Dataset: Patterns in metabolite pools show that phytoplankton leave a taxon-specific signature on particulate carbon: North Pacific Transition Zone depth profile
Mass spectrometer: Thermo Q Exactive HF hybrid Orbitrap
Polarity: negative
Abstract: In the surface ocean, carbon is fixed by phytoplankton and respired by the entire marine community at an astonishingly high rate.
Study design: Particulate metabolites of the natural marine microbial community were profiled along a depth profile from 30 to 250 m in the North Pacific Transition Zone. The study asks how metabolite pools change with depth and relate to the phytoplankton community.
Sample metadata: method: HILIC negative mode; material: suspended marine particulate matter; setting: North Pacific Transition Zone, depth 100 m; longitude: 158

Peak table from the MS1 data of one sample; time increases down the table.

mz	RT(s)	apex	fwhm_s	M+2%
95.024	582	9.6e4	15	-
226.054	582	7.2e4	9	-
132.946	583	8.7e4	26	-
136.891	584	1.9e5	38	-
169.098	584	1.5e5	25	-
215.056	584	8.7e4	27	-
60.870	585	4.1e5	4	-
304.017	585	1.9e5	26	-
60.974	585	1.2e5	21	-
417.181	585	1.0e5	25	-
135.894	585	8.9e4	15	-
162.842	586	1.4e5	13	-
210.932	586	1.0e5	24	-
515.105	586	6.6e4	11	-
208.935	587	2.3e5	18	-
164.839	587	1.7e5	15	-
138.859	588	1.9e5	59	-
145.051	588	4.7e5	5	-
131.036	588	2.2e5	9	-
118.040	588	1.6e5	5	-
159.067	588	1.5e5	5	-
107.043	588	1.2e5	9	-
249.058	589	1.2e5	25	-
117.018	589	8.5e4	16	-
250.050	589	8.5e4	26	-
457.146	590	9.6e4	18	-
196.801	591	7.7e4	48	-
138.019	592	8.9e4	22	-
286.913	592	6.7e4	18	-
95.979	592	5.3e4	15	-
61.036	593	1.3e5	11	-
61.005	594	6.5e4	5	-
137.940	594	5.2e4	12	-
61.017	595	4.5e5	7	-
197.068	595	6.5e4	18	-
60.870	596	3.8e5	11	-
96.921	597	1.7e5	25	-
192.806	598	5.0e4	30	-
128.900	598	6.9e4	25	-
108.937	598	6.6e4	24	-
